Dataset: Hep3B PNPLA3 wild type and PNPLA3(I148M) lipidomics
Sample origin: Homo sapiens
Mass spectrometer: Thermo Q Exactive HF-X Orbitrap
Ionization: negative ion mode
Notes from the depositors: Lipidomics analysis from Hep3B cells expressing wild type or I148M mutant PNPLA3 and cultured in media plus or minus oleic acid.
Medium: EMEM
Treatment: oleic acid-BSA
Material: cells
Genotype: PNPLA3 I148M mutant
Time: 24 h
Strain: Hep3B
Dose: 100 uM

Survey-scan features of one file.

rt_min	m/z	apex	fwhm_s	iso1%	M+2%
19.43	248.985	5.0e4	4	-	-
19.43	556.881	4.8e4	12	-	-
19.43	248.928	4.1e4	21	-	-
19.44	368.961	3.5e5	10	6	-
19.44	249.032	1.4e5	11	-	-
19.44	248.975	1.3e5	8	-	-
19.44	348.954	1.1e5	7	-	-
19.44	822.756	9.1e4	5	53	-
19.44	470.972	7.2e4	7	-	-
19.44	1013.826	6.7e4	21	-	-
19.44	1461.977	4.9e4	8	106	-
19.45	588.898	9.4e4	12	-	-
19.45	402.984	7.9e4	11	-	-
19.45	656.885	7.1e4	17	-	-
19.45	410.951	5.2e4	11	-	-
19.45	1466.010	5.2e4	7	97	-
19.45	248.932	4.5e4	14	-	-
19.47	504.936	1.0e5	10	-	-
19.47	757.647	4.1e4	62	-	-
19.48	248.972	2.2e5	44	-	-
19.48	229.905	7.8e4	97	-	-
19.48	249.029	7.8e4	6	-	-
19.50	593.588	1.8e5	99	-	-
19.50	1375.963	1.2e5	11	90	37
19.50	702.587	7.9e4	87	-	-
19.50	483.442	6.2e4	115	-	-
19.50	1592.376	5.0e4	5	128	83
19.51	1095.854	4.4e4	12	-	-
19.55	528.470	1.9e5	94	-	-
19.55	995.876	1.6e5	5	85	28
19.55	793.629	1.6e5	11	-	-
19.55	1517.964	9.5e4	13	88	49
19.55	777.633	5.1e4	7	-	-
19.55	1014.830	5.0e4	20	-	-
19.55	542.486	4.8e4	56	-	-
19.55	1653.939	4.3e4	11	-	-
19.56	1449.977	3.5e5	12	79	-
19.56	579.572	1.9e5	93	-	-
19.56	569.515	8.8e4	34	-	-
19.56	1585.950	6.2e4	10	81	-
19.56	744.598	5.0e4	23	-	-
19.56	557.503	4.5e4	32	-	-
19.57	583.530	2.9e5	91	-	-
19.57	513.451	1.2e5	86	44	-
19.57	227.092	4.7e4	21	-	-
19.57	226.911	4.6e4	88	-	-
19.57	1294.124	4.5e4	5	80	-
19.59	713.495	1.0e5	9	98	-
19.62	1475.992	3.5e5	10	80	58
19.62	1543.980	1.2e5	10	79	43
19.62	485.420	1.2e5	73	-	-
19.62	239.129	4.4e4	23	-	-
19.62	230.986	4.2e4	55	-	-
19.63	500.439	1.2e5	89	14	-
19.63	667.624	8.6e4	68	-	-
19.63	727.648	5.7e4	118	-	-
19.63	214.393	4.7e4	8	-	-
19.63	315.254	4.4e4	32	-	-
19.65	726.503	1.7e5	9	53	-
19.65	248.993	5.6e4	4	-	-
19.65	1612.969	5.3e4	8	-	-
19.65	510.881	4.2e4	5	-	-
19.65	287.866	4.0e4	20	-	-
19.66	430.069	9.7e4	60	-	-
19.66	594.591	8.7e4	74	-	-
19.66	471.404	6.1e4	31	-	-
19.66	439.888	4.3e4	26	-	-
19.68	248.885	1.8e5	10	-	-
19.68	223.028	4.1e4	25	-	-
19.69	848.771	2.9e5	5	84	24
19.69	1481.029	1.2e5	12	41	-
19.69	498.153	5.1e4	23	-	-
19.69	356.144	4.9e4	18	-	-
19.69	373.050	4.5e4	26	-	-
19.69	225.897	4.4e4	25	-	-
19.71	847.703	6.8e4	4	-	-
19.71	394.892	6.3e4	26	-	-
19.71	231.985	5.9e4	21	-	-
19.71	265.937	4.2e4	9	-	-
19.72	298.957	8.1e4	13	-	-
19.72	207.088	7.3e4	56	-	-
19.72	1444.016	7.2e4	9	-	-
19.72	506.982	4.9e4	20	-	-
19.72	209.926	4.2e4	15	-	-
19.73	202.928	2.9e5	60	-	-
19.73	248.892	1.7e5	12	-	-
19.73	362.941	1.4e5	25	-	-
19.73	1415.993	9.5e4	7	67	-
19.73	359.071	8.4e4	10	-	-
19.73	357.011	6.5e4	35	-	-
19.73	330.036	5.6e4	11	-	-
19.73	240.928	4.4e4	30	-	-
19.73	248.713	4.0e4	12	-	-
19.75	224.880	9.4e4	37	-	-
19.75	873.718	9.0e4	6	-	-
19.75	303.913	6.6e4	13	-	-
19.75	224.999	4.9e4	21	-	-
19.75	250.116	4.9e4	14	-	-
19.75	387.102	4.8e4	38	-	-
19.75	472.917	4.2e4	17	-	-
19.76	446.906	2.3e5	20	-	-
19.76	204.970	1.7e5	26	-	-
19.76	348.954	1.6e5	19	-	-
19.76	1442.010	1.6e5	9	75	-
19.76	250.108	1.4e5	16	-	-
19.76	247.820	1.3e5	12	-	-
19.76	949.750	1.2e5	5	74	-
19.76	219.878	1.2e5	41	-	-
19.76	247.812	5.4e4	8	-	-
19.76	464.955	4.9e4	21	-	-
19.76	273.034	4.2e4	18	-	-
19.78	306.919	1.5e5	31	-	-
19.78	216.879	1.2e5	42	-	-
19.78	559.440	6.3e4	54	-	-
19.78	398.372	4.9e4	5	-	-
19.78	268.954	4.7e4	21	-	-
19.78	239.903	4.1e4	40	-	-
19.80	332.922	1.3e5	15	-	-
19.80	923.734	6.8e4	6	-	-
19.80	280.966	5.5e4	15	-	-
19.80	227.967	4.3e4	16	-	-
19.81	334.997	1.6e5	33	-	-
19.81	238.932	1.4e5	35	-	-
19.81	248.993	6.6e4	8	-	-
19.81	396.891	5.4e4	16	-	-
19.82	378.918	3.8e5	34	10	-
19.82	402.985	1.3e5	33	-	-
19.82	1295.129	1.0e5	5	43	-
19.82	218.878	8.1e4	42	-	-
19.82	1294.125	8.0e4	6	-	-
19.82	308.916	5.6e4	24	-	-
19.82	1468.023	5.0e4	7	93	-
19.82	372.902	4.6e4	23	-	-
19.82	440.889	4.6e4	34	-	-
19.82	859.690	4.0e4	11	-	-
19.84	248.941	9.9e4	37	-	-
19.84	333.938	7.5e4	32	-	-
19.84	430.928	6.4e4	21	-	-
19.84	525.470	5.4e4	30	-	-
19.84	368.889	4.8e4	32	-	-
19.84	396.968	4.6e4	28	-	-
19.84	462.880	4.6e4	16	-	-
19.84	367.961	4.5e4	34	-	-
19.85	504.936	1.9e5	10	-	-
19.85	607.604	1.5e5	109	-	-
19.85	400.909	1.4e5	33	-	-
19.85	514.893	1.3e5	21	-	-
19.85	536.884	1.2e5	13	-	-
19.85	374.906	1.0e5	19	-	-
19.85	588.897	9.9e4	8	-	-
19.85	296.893	8.4e4	9	-	-
19.85	538.959	8.0e4	12	-	-
19.85	696.658	4.7e4	22	-	-
19.85	436.877	4.4e4	20	-	-
19.87	656.886	9.5e4	7	-	-
19.87	442.894	7.0e4	11	-	-
19.87	241.996	6.8e4	5	-	-
19.87	556.881	6.2e4	9	-	-
19.87	727.600	4.8e4	24	-	-
19.87	376.904	4.2e4	20	-	-
19.87	410.952	4.1e4	7	-	-
19.89	797.603	7.7e4	7	-	-
19.89	510.881	5.2e4	6	-	-
19.89	488.893	4.4e4	18	-	-
19.89	606.947	4.3e4	5	-	-
19.89	431.030	4.2e4	22	-	-
19.89	624.869	4.2e4	5	-	-
19.89	719.586	4.1e4	17	-	-
19.90	608.607	6.8e4	49	-	-
19.90	793.629	6.4e4	10	-	-
19.90	737.581	5.4e4	6	69	-
19.90	859.588	5.3e4	5	-	-
19.90	715.613	4.5e4	15	-	-
19.90	420.905	4.3e4	6	-	-
19.90	625.577	4.2e4	23	-	-
19.91	611.562	2.0e5	29	-	-
19.91	457.388	9.1e4	22	-	-
19.91	470.972	7.5e4	20	-	-
19.91	1546.997	6.1e4	12	52	-
19.91	288.140	5.8e4	13	-	-
19.91	383.353	4.9e4	37	-	-
19.91	297.059	4.8e4	40	-	-
19.91	748.619	4.6e4	18	-	-
19.91	831.596	4.0e4	9	-	-
19.93	695.655	6.3e4	22	-	-
19.94	1403.995	3.0e5	11	88	43
19.94	1478.008	2.1e5	12	86	67
19.94	639.593	1.4e5	21	-	-
19.94	727.511	7.2e4	13	106	-
19.96	975.766	3.2e5	5	56	25
19.96	265.951	4.4e4	27	-	-
19.96	1456.923	4.4e4	6	-	-
19.96	302.829	4.0e4	33	-	-
19.97	248.936	8.0e4	10	-	-
19.97	248.927	6.0e4	14	-	-
19.97	570.517	4.3e4	13	-	-
19.97	243.947	4.1e4	59	-	-
19.99	949.750	1.9e5	3	51	-
19.99	267.010	1.8e5	10	-	-
19.99	248.989	8.2e4	8	-	-
19.99	313.238	4.2e4	35	-	-
20.00	286.027	2.1e5	36	-	-
20.00	248.948	1.8e5	12	-	-
20.00	1545.995	6.7e4	13	-	-
20.00	248.713	4.9e4	13	-	-
20.00	954.849	4.8e4	4	94	-
20.00	744.598	4.5e4	23	-	-
20.04	1483.045	7.6e4	12	-	-
20.05	668.627	5.4e4	64	-	-
20.05	203.929	4.5e4	27	-	-
20.05	1613.981	4.4e4	13	-	-
20.05	462.881	4.2e4	6	-	-
20.05	542.486	4.1e4	13	-	-
20.06	294.951	2.5e5	88	14	-
20.06	813.598	1.7e5	7	58	-
20.06	588.898	1.2e5	7	-	-
20.06	736.585	9.1e4	5	55	-
20.06	468.897	8.5e4	13	-	-
20.06	410.952	5.7e4	7	-	-
20.06	473.283	5.5e4	22	-	-
20.06	401.925	4.6e4	23	-	-
20.08	452.923	3.2e5	33	12	-
20.08	274.977	1.9e5	12	-	-
20.08	514.893	1.2e5	8	-	-
20.08	656.885	9.3e4	6	-	-
20.08	582.881	6.4e4	8	-	-
20.08	510.881	6.3e4	5	-	-
20.08	859.587	5.9e4	6	81	-
20.08	273.980	5.4e4	36	-	-
20.08	624.868	4.3e4	4	-	-
20.08	472.917	4.2e4	13	-	-
20.08	798.606	4.2e4	17	-	-
20.08	604.872	4.2e4	5	-	-
20.09	504.937	1.8e5	8	-	-
20.09	280.898	5.3e4	11	-	-
20.09	498.917	4.3e4	10	-	-
20.11	436.949	6.7e4	25	-	-
20.13	248.972	3.0e5	6	-	-
20.13	214.388	9.8e4	54	-	-
20.13	435.894	5.7e4	35	-	-
20.13	464.955	5.1e4	9	-	-
20.13	511.473	4.7e4	73	-	-
20.13	271.228	4.6e4	56	-	-
20.14	248.932	7.0e4	12	-	-
20.14	942.849	6.2e4	5	-	-
20.14	299.259	4.4e4	6	-	-
20.14	251.092	4.3e4	66	-	-
20.14	1444.025	4.2e4	10	-	-
20.15	248.886	1.9e5	6	-	-
20.15	222.878	1.8e5	39	-	-
20.15	266.932	6.1e4	6	-	-
20.15	330.994	5.6e4	8	-	-
20.17	977.782	2.1e5	5	71	-
20.17	248.936	6.9e4	9	-	-
20.18	951.766	2.7e5	7	75	30
20.18	925.751	1.6e5	6	64	-
20.18	429.151	5.9e4	5	-	-
20.20	226.966	2.5e5	45	-	-
20.20	249.036	9.2e4	5	-	-
20.22	228.963	4.7e4	46	-	-
20.22	856.763	4.2e4	4	-	-
20.23	209.926	4.5e4	12	-	-
20.25	849.719	2.0e5	5	55	18
20.25	211.097	6.0e4	66	-	-
20.26	336.941	1.2e5	14	18	-
20.26	225.007	1.2e5	10	-	-
20.26	404.929	1.1e5	17	-	-
20.26	891.722	5.9e4	6	68	55
20.26	268.954	4.9e4	46	-	-
20.27	1003.797	1.0e5	5	79	-
20.27	215.004	7.6e4	10	-	-
20.29	285.909	6.2e4	18	-	-
20.31	977.781	1.6e5	5	70	-
20.32	429.150	7.3e4	5	-	-
20.34	299.026	4.1e4	21	-	-
20.35	248.891	1.8e5	6	-	-
20.35	357.011	7.0e4	6	-	-
20.37	367.907	1.1e5	22	-	-
20.37	1459.044	9.1e4	10	-	-
20.37	1432.024	8.4e4	11	75	-
20.37	650.654	7.0e4	6	-	-
20.37	248.714	5.7e4	5	-	-
20.37	401.926	5.3e4	17	-	-
20.38	250.964	3.3e5	22	-	-
20.38	249.031	2.4e5	14	-	-
20.38	286.027	1.8e5	22	-	-
20.38	248.993	8.5e4	21	-	-
20.38	298.957	6.9e4	21	-	-
20.38	273.980	5.8e4	19	-	-
20.38	464.955	5.3e4	20	-	-
20.38	776.547	4.6e4	7	-	-
20.38	435.894	4.3e4	22	-	-
20.38	229.937	4.1e4	14	-	-
20.40	701.584	1.1e5	22	-	-
20.40	588.898	6.9e4	7	-	-
20.40	956.865	6.6e4	5	66	-
20.40	1484.055	4.7e4	10	-	-
20.41	274.976	1.9e5	19	-	-
20.41	953.782	1.1e5	5	55	-
20.41	248.927	8.4e4	22	-	-
20.41	612.564	8.3e4	22	-	-
20.41	538.960	7.5e4	7	-	-
20.41	333.938	7.3e4	18	-	-
20.41	367.961	6.8e4	4	-	-
20.41	296.893	6.6e4	20	-	-
20.41	736.585	5.7e4	20	-	-
20.41	396.967	4.8e4	16	-	-
20.41	645.150	4.7e4	28	-	-
20.41	762.603	4.4e4	19	-	-
20.41	520.889	4.3e4	15	-	-
20.41	250.116	4.1e4	16	-	-
20.41	297.059	4.1e4	21	-	-
20.41	247.812	4.0e4	6	-	-
20.43	378.918	3.2e5	22	7	-
20.43	555.498	3.1e5	22	44	-
20.43	204.970	1.7e5	22	-	-
20.43	400.909	1.6e5	19	-	-
20.43	536.884	1.4e5	19	-	-
20.43	436.949	7.9e4	6	-	-
20.43	457.388	7.6e4	22	-	-
20.43	640.595	7.0e4	19	-	-
20.43	569.514	6.6e4	22	-	-
20.43	280.967	6.0e4	21	-	-
20.43	308.916	5.7e4	20	-	-
20.43	372.902	4.9e4	21	-	-
20.43	272.019	4.8e4	22	-	-
20.43	300.902	4.7e4	17	-	-
20.43	394.892	4.7e4	17	-	-
20.43	683.656	4.1e4	23	-	-
20.44	471.404	6.5e4	22	-	-
20.44	597.546	5.7e4	17	-	-
20.44	664.670	4.6e4	22	-	-
20.44	473.282	4.4e4	22	-	-
20.46	332.922	1.3e5	22	-	-
20.46	239.092	7.8e4	133	-	-
20.46	303.914	6.9e4	24	-	-
20.46	407.169	6.6e4	22	-	-
20.46	1004.801	5.3e4	4	-	-
20.46	514.455	4.0e4	22	-	-
20.47	267.010	1.5e5	23	-	-
20.47	915.766	7.8e4	5	59	-
20.47	227.982	7.2e4	22	-	-
20.47	328.904	4.7e4	20	-	-
20.47	1003.799	4.4e4	4	-	-
20.49	889.750	8.0e4	3	-	-
20.49	359.071	7.6e4	23	-	-
20.49	371.901	7.1e4	22	-	-
20.49	225.897	4.3e4	9	-	-
20.50	621.619	1.6e5	99	-	-
20.50	247.820	1.1e5	22	-	-
20.50	979.797	9.0e4	5	96	-
20.50	977.781	4.9e4	5	-	-
20.50	440.889	4.8e4	19	-	-
20.50	429.357	4.3e4	14	-	-
20.50	328.980	4.2e4	21	-	-
20.52	348.954	1.3e5	21	-	-
20.52	500.439	1.1e5	22	-	-
20.52	224.880	8.2e4	24	-	-
20.52	373.050	5.1e4	22	-	-
20.52	265.951	5.0e4	18	-	-
20.52	240.928	4.7e4	20	-	-
20.52	356.144	4.1e4	22	-	-
20.52	239.129	4.0e4	22	-	-
20.53	527.467	3.9e5	22	40	-
20.53	452.923	3.9e5	20	-	-
20.53	248.948	2.8e5	20	-	-
20.53	248.887	2.4e5	16	-	-
20.53	446.906	2.1e5	18	-	-
20.53	504.936	1.9e5	10	-	-
20.53	402.985	1.6e5	19	-	-
20.53	249.037	1.5e5	6	-	-
20.53	635.635	1.3e5	27	-	-
20.53	250.108	1.1e5	22	-	-
20.53	735.582	1.1e5	19	-	-
20.53	514.893	9.5e4	19	-	-
20.53	656.885	9.3e4	11	-	-
20.53	468.897	9.3e4	19	-	-
20.53	470.972	7.8e4	18	-	-
20.53	442.894	6.3e4	18	-	-
20.53	430.929	6.0e4	16	-	-
20.53	702.588	5.5e4	24	-	-
20.53	727.648	5.2e4	22	-	-
20.53	439.888	4.9e4	18	-	-
20.53	582.880	4.5e4	17	-	-
20.53	410.952	4.4e4	16	-	-
20.53	241.996	4.4e4	21	-	-
20.53	793.629	4.2e4	14	-	-
20.53	396.891	4.0e4	21	-	-
20.55	248.975	2.9e5	23	-	-
20.55	583.530	2.5e5	21	46	-
20.55	611.562	1.7e5	22	-	-
20.55	334.997	1.6e5	21	-	-
20.55	238.932	1.6e5	21	-	-
20.55	306.919	1.5e5	19	-	-
20.55	541.483	1.0e5	20	38	-
20.55	374.907	9.3e4	18	-	-
20.55	204.940	8.7e4	21	-	-
20.55	667.624	7.4e4	22	68	-
20.55	695.655	6.7e4	20	-	-
20.55	288.140	6.5e4	21	-	-
